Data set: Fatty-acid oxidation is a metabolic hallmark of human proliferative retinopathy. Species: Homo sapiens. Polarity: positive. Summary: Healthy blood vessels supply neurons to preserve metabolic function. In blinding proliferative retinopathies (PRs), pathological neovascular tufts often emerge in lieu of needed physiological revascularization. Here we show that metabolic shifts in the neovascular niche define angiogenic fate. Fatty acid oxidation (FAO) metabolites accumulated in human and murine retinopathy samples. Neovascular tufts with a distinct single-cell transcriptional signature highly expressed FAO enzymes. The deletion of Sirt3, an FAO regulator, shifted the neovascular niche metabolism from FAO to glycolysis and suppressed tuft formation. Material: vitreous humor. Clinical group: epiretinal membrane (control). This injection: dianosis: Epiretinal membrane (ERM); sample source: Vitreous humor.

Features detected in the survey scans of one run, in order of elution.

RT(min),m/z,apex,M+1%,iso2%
4.71,146.980,1.0e6,-,-
4.71,331.105,6.1e5,13,-
4.72,118.065,2.0e6,11,-
4.72,243.134,2.2e6,-,-
4.72,226.107,1.6e5,-,-
4.72,149.071,1.6e5,-,-
4.72,77.039,1.3e5,-,-
4.74,437.193,1.7e5,-,-
4.75,368.082,1.6e6,-,-
4.75,372.114,8.1e5,-,-
4.75,377.069,3.3e5,-,-
4.75,104.107,2.4e5,-,-
4.75,244.137,2.3e5,-,-
4.75,169.035,2.3e5,-,-
4.75,415.211,2.0e5,-,-
4.77,109.028,5.6e5,-,-
4.78,221.063,2.0e5,-,-
4.78,197.128,1.5e5,-,-
4.79,126.022,1.6e5,-,-
4.79,154.123,2.8e5,-,-
4.80,137.046,1.0e6,-,-
4.80,109.028,7.0e5,6,-
4.80,154.990,4.7e5,-,-
4.80,155.974,3.1e5,-,-
4.80,229.988,3.0e5,-,-
4.80,215.089,2.3e5,-,-
4.80,197.001,2.0e5,-,-
4.80,126.055,1.6e5,-,-
4.80,258.006,1.5e5,-,-
4.80,167.974,1.3e5,-,-
4.81,97.028,1.5e6,-,-
4.81,162.076,6.7e5,8,-
4.81,275.993,4.8e5,-,-
4.81,219.026,1.1e5,-,-
4.82,127.039,1.6e6,6,-
4.82,79.021,3.5e5,-,-
4.82,186.076,1.9e5,-,-
4.82,140.068,1.1e5,-,-
4.83,151.061,1.4e6,8,-
4.83,163.060,8.1e5,-,-
4.83,368.082,4.3e5,-,-
4.83,214.095,2.9e5,-,-
4.83,372.114,2.8e5,-,-
4.83,195.102,2.5e5,-,-
4.83,366.067,1.8e5,-,-
4.83,281.030,1.7e5,-,-
4.83,203.057,1.5e5,-,-
4.83,172.133,1.4e5,-,-
4.83,142.004,1.4e5,-,-
4.83,258.118,1.3e5,-,-
4.84,150.020,1.9e5,-,-
4.84,203.047,1.9e5,21,-
4.84,89.507,1.8e5,-,-
4.84,317.020,1.2e5,-,-
4.85,110.020,1.5e6,-,-
4.85,98.512,9.8e5,-,-
4.85,244.079,7.6e5,9,-
4.85,383.116,4.5e5,12,-
4.85,627.535,4.4e5,47,-
4.85,212.074,4.0e5,-,-
4.85,165.983,3.1e5,-,-
4.85,290.009,2.2e5,-,-
4.85,391.102,2.2e5,-,-
4.85,283.104,1.9e5,-,-
4.85,200.044,1.6e5,-,-
4.85,214.096,1.4e5,-,-
4.85,216.094,1.3e5,-,-
4.85,303.095,1.1e5,-,-
4.86,410.051,4.6e5,-,-
4.86,170.027,1.7e5,-,-
4.86,111.020,1.2e5,-,-
4.86,110.522,1.1e5,-,-
4.86,97.028,1.3e6,-,-
4.86,365.105,3.8e5,21,-
4.86,87.044,2.3e5,-,-
4.86,216.096,1.9e5,-,-
4.86,101.060,1.8e5,-,-
4.86,294.003,1.6e5,-,-
4.86,174.969,1.6e5,-,-
4.86,125.964,1.2e5,-,-
4.87,217.089,1.8e5,-,-
4.87,167.070,1.4e5,-,-
4.88,239.149,1.0e6,12,-
4.88,138.043,6.9e5,8,-
4.88,223.081,5.8e5,13,-
4.89,73.065,2.0e6,-,-
4.89,114.091,1.5e6,-,-
4.89,269.088,6.4e5,9,10
4.89,372.114,6.0e5,-,-
4.89,235.056,4.7e5,-,-
4.89,377.069,3.6e5,-,-
4.89,281.113,3.3e5,-,-
4.89,373.038,1.7e5,-,-
4.89,388.048,1.6e5,-,-
4.89,215.087,1.2e5,-,-
4.90,214.084,2.7e5,-,-
4.90,122.024,1.8e5,-,-
4.90,257.113,1.7e5,-,-
4.90,603.535,1.7e5,45,-
4.90,324.080,1.2e5,-,-
4.90,239.994,1.2e5,-,-
4.91,214.155,7.0e5,15,-
4.91,160.097,2.9e5,-,-
4.91,221.064,2.6e5,-,-
4.91,228.069,1.9e5,-,-
4.91,77.039,1.3e5,-,-
4.92,291.070,2.2e6,10,26
4.92,118.065,2.0e6,-,-
4.92,182.985,1.1e6,-,-
4.92,169.035,1.4e5,-,-
4.92,205.071,1.3e5,-,-
4.92,189.087,1.3e5,-,-
4.92,120.065,1.3e5,-,-
4.93,161.096,1.3e5,-,-
4.93,83.060,2.2e6,5,-
4.93,259.104,6.9e5,10,-
4.93,127.061,2.4e5,-,-
4.93,307.044,1.3e5,-,-
4.94,307.026,1.2e5,-,-
4.95,159.030,4.1e5,-,-
4.95,279.048,1.2e5,-,-
4.96,140.107,1.5e6,-,-
4.97,123.092,6.9e5,-,-
4.97,199.108,6.1e5,8,-
4.98,185.092,2.4e5,-,-
4.99,130.086,5.6e5,8,-
4.99,449.149,3.0e5,28,-
4.99,214.084,2.1e5,-,-
5.00,466.175,1.5e5,-,-
5.00,281.086,1.2e5,-,-
5.01,118.065,1.9e6,-,-
5.01,137.027,1.3e5,-,-
5.02,141.000,2.2e6,-,-
5.02,114.091,1.4e6,-,-
5.02,74.096,1.1e6,-,-
5.02,301.139,1.7e5,-,-
5.03,213.123,4.4e5,-,-
5.05,137.046,1.3e5,-,-
5.05,184.058,1.1e5,-,-
5.07,268.104,1.1e6,9,-
5.07,217.107,6.8e5,-,-
5.08,114.091,1.5e6,-,-
5.08,227.150,1.7e5,-,-
5.09,118.065,1.8e6,-,-
5.09,177.066,3.5e5,11,-
5.10,320.096,1.4e5,-,-
5.12,258.078,1.2e5,-,-
5.13,273.048,1.1e5,-,-
5.13,140.107,1.5e6,-,-
5.13,98.512,8.2e5,-,-
5.13,451.164,3.7e5,22,-
5.13,184.985,2.7e5,-,-
5.13,298.115,2.6e5,14,-
5.14,257.074,1.3e6,-,-
5.14,166.072,2.6e5,-,-
5.15,214.094,2.2e5,-,-
5.15,214.084,1.9e5,-,-
5.16,74.096,1.1e6,-,-
5.16,159.030,4.1e5,-,-
5.17,109.032,1.7e5,-,-
5.18,89.060,1.7e6,-,-
5.18,171.149,1.7e6,-,-
5.18,233.063,8.1e5,8,-
5.18,227.175,2.2e5,12,-
5.18,352.232,1.3e5,-,-
5.18,270.218,1.3e5,-,-
5.20,117.091,9.2e5,-,-
5.20,149.023,6.5e5,10,-
5.20,173.081,1.2e5,-,-
5.20,116.071,2.9e5,-,-
5.20,247.079,1.7e5,-,-
5.20,125.071,1.1e5,-,-
5.21,141.000,1.9e6,-,-
5.22,118.065,1.6e6,-,-
5.22,89.060,1.6e6,-,-
5.24,138.995,2.1e6,-,-
5.24,154.990,1.4e6,-,-
5.24,159.969,1.3e6,-,-
5.24,146.980,1.1e6,-,-
5.24,131.930,1.0e6,-,-
5.24,89.507,9.4e5,-,-
5.24,287.889,7.3e5,-,-
5.24,111.020,7.0e5,-,-
5.24,139.988,6.7e5,-,-
5.24,139.963,6.3e5,-,-
5.24,181.988,5.3e5,-,-
5.24,213.983,4.2e5,-,-
5.24,318.886,4.1e5,-,-
5.24,328.915,4.0e5,-,-
5.24,109.022,3.9e5,-,-
5.24,140.962,3.5e5,-,-
5.24,224.012,3.4e5,-,-
5.24,140.996,3.0e5,-,-
5.24,97.514,2.9e5,-,-
5.24,183.986,2.9e5,18,-
5.24,112.018,2.2e5,-,-
5.24,99.512,2.2e5,-,-
5.24,142.959,2.0e5,-,-
5.24,110.521,1.9e5,-,-
5.24,200.972,1.8e5,-,-
5.24,170.961,1.7e5,-,-
5.24,215.980,1.6e5,-,-
5.24,145.954,1.5e5,-,-
5.24,109.522,1.4e5,-,-
5.24,308.858,1.3e5,-,-
5.24,142.991,1.3e5,-,-
5.24,331.915,1.1e5,-,-
5.24,110.519,1.1e5,-,-
5.27,118.065,1.5e6,-,-
5.27,283.175,6.0e5,-,-
5.27,271.092,3.8e5,19,-
5.27,257.113,1.4e6,11,-
5.28,300.202,3.5e5,13,-
5.28,128.071,2.3e5,-,-
5.28,188.054,2.2e5,-,-
5.28,145.097,1.1e5,-,-
5.29,89.060,1.6e6,-,-
5.29,451.164,5.6e5,19,-
5.29,190.050,1.8e5,-,-
5.30,166.072,1.1e6,4,-
5.30,162.076,7.4e5,-,-
5.30,144.065,4.1e5,-,-
5.30,180.087,2.6e5,-,-
5.30,130.050,2.5e5,-,-
5.30,214.084,2.1e5,-,-
5.30,145.049,1.4e5,-,-
5.30,114.066,1.3e5,-,-
5.31,201.984,3.1e5,-,-
5.31,237.054,1.7e5,-,-
5.33,171.149,1.8e6,-,-
5.33,178.090,2.8e5,-,-
5.34,157.072,1.2e5,-,-
5.34,114.091,1.9e6,-,-
5.34,118.065,1.6e6,-,-
5.34,181.072,5.3e5,-,-
5.34,100.112,4.9e5,-,-
5.34,199.082,3.7e5,-,-
5.34,221.064,2.2e5,-,-
5.34,77.039,1.2e5,-,-
5.35,133.927,2.2e5,-,-
5.35,342.139,2.2e5,-,-
5.35,162.076,1.9e5,-,-
5.35,214.084,1.8e5,-,-
5.36,89.060,1.9e6,-,-
5.36,113.964,1.3e6,-,-
5.36,184.985,7.2e5,-,-
5.36,180.990,6.6e5,-,-
5.36,97.969,5.1e5,-,-
5.36,111.020,3.5e5,-,-
5.36,186.981,3.2e5,-,-
5.36,287.889,3.2e5,-,-
5.36,213.960,1.5e5,-,-
5.36,174.956,1.3e5,-,-
5.36,139.042,1.3e5,-,-
5.37,110.522,3.8e5,-,-
5.37,99.014,1.9e5,-,-
5.37,130.533,1.4e5,-,-
5.37,317.071,1.4e5,-,-
5.37,98.014,1.4e5,-,-
5.37,109.522,1.4e5,-,-
5.38,550.628,9.5e5,42,8
5.38,272.982,3.2e5,-,-
5.38,274.979,1.2e5,-,-
5.39,181.053,1.5e6,9,-
5.39,100.112,1.4e6,4,-
5.39,272.233,4.2e5,-,-
5.39,278.032,2.1e5,-,-
5.39,245.074,2.1e5,-,-
5.39,171.138,1.6e5,-,-
5.39,205.928,1.3e5,-,-
5.40,228.172,1.8e6,9,-
5.40,475.325,8.2e5,39,-
5.40,453.343,6.1e5,28,-
5.40,227.564,4.2e5,13,-
5.40,226.788,2.3e5,-,-
5.40,776.558,1.6e5,48,-
5.40,205.063,1.5e5,-,-
5.40,226.785,1.4e5,-,-
5.41,163.042,4.9e5,-,-
5.41,522.597,2.8e5,47,-
5.41,312.130,1.9e5,-,-
5.41,300.264,1.3e5,-,-
5.41,203.035,1.2e6,8,6
5.41,265.131,3.3e5,-,-
5.41,750.544,2.2e5,41,-
5.41,170.096,1.5e5,-,-
5.41,133.032,1.3e5,-,-
5.41,139.112,1.3e5,-,-
5.41,173.081,1.1e5,-,-
5.42,206.072,1.0e6,-,-
5.42,748.527,1.4e5,76,-
5.42,209.161,1.2e5,-,-
5.42,494.566,1.1e5,-,-
5.43,155.054,4.1e5,-,-
5.44,283.011,2.5e5,-,-
5.44,205.063,1.9e5,-,-
5.44,157.085,1.4e5,-,-
5.45,141.004,1.9e5,-,-
5.45,110.522,1.4e5,-,-
5.46,226.082,5.8e5,-,-
5.47,206.072,1.3e6,20,-
5.47,248.064,3.1e5,-,-
5.47,112.050,2.0e5,-,-
5.48,174.039,5.7e5,-,-
5.48,152.057,5.1e5,-,-
5.48,260.053,1.6e5,-,-
5.48,186.076,7.7e5,10,-
5.48,126.055,2.1e5,-,-
5.48,168.065,1.7e5,-,-
5.48,189.094,1.3e5,-,-
5.49,204.087,1.2e6,9,-
5.49,222.097,5.9e5,9,-
5.49,267.155,2.0e5,-,-
5.49,214.084,1.9e5,-,-
5.49,205.063,1.5e5,-,-
5.50,98.512,1.8e6,-,-
5.50,172.956,1.1e6,-,-
5.50,184.985,6.7e5,-,-
5.50,159.969,5.6e5,-,-
5.50,138.055,3.7e5,12,-
5.50,131.930,3.1e5,-,-
5.50,213.960,3.0e5,-,-
5.50,111.020,3.0e5,-,-
5.50,89.507,2.9e5,-,-
5.50,139.963,2.9e5,-,-
5.50,139.988,2.7e5,-,-
5.50,342.139,2.7e5,-,-
5.50,186.981,2.4e5,-,-
5.50,143.959,1.9e5,-,-
5.50,203.931,1.7e5,-,-
5.50,185.965,1.4e5,-,-
5.50,200.972,1.4e5,-,-
5.51,171.149,1.7e6,-,-
5.51,74.096,1.3e6,-,-
5.51,205.071,3.4e5,-,-
5.51,214.085,2.1e5,-,-
5.51,214.095,2.1e5,-,-
5.51,205.074,1.6e5,-,-
5.51,205.064,1.5e5,-,-
5.51,295.102,1.3e5,-,-
5.52,117.091,9.3e5,-,-
5.53,89.060,1.9e6,-,-
5.53,330.139,1.9e5,16,-
5.53,376.267,1.2e5,-,-
5.55,364.121,7.6e5,-,-
5.55,162.076,2.0e5,-,-
5.55,214.095,1.7e5,-,-
5.55,527.403,1.1e5,50,-
5.56,124.087,4.9e5,-,-
5.56,158.096,1.7e5,-,-
5.56,351.069,1.2e5,-,-
5.58,114.091,1.6e6,-,-
5.59,181.053,2.5e5,-,-
5.60,111.020,2.4e5,-,-
5.60,186.981,2.2e5,-,-
5.60,136.062,2.0e5,-,-
5.60,89.507,1.5e5,-,-
5.60,299.889,1.3e5,-,-
5.61,203.035,2.7e5,-,-
5.62,326.378,3.5e5,21,-
5.64,89.060,1.8e6,-,-
5.64,162.076,1.4e6,-,-
5.64,203.053,9.0e5,-,-
5.64,144.065,4.2e5,-,-
5.64,85.028,3.2e5,-,-
5.64,130.050,2.8e5,-,-
5.64,114.066,2.1e5,-,-
5.64,145.049,2.1e5,-,-
5.64,127.039,1.4e5,-,-
5.64,222.097,1.4e5,-,-
5.64,97.028,1.3e5,-,-
5.66,367.238,5.6e5,24,-
5.66,136.105,5.1e5,-,-
5.66,344.228,4.9e5,16,-
5.66,327.201,2.6e5,15,-
5.66,360.362,2.3e5,26,-
5.67,99.080,3.4e5,-,-
5.68,100.076,5.9e5,-,-
5.68,298.347,5.1e5,23,-
5.68,349.110,1.5e5,-,-
5.68,140.107,2.1e6,9,-
5.68,80.948,1.6e5,-,-
5.69,277.089,1.8e6,9,2
5.69,214.084,1.8e5,-,-
5.69,549.416,1.4e5,75,-
5.70,332.331,1.1e6,24,4
5.70,364.121,5.1e5,-,-
5.70,342.139,3.3e5,-,-
5.70,214.085,1.6e5,-,-
5.70,164.074,1.3e5,-,-
5.71,185.128,3.5e5,-,-
5.72,585.271,1.2e6,32,6
5.72,321.144,8.0e5,14,-
5.72,199.073,1.8e5,-,-
5.73,222.185,3.3e5,12,-
5.74,270.315,2.6e5,25,-
5.74,140.038,1.6e5,-,-
5.75,118.065,1.3e6,-,-
5.75,304.300,7.4e5,22,-
5.75,165.113,5.4e5,-,-
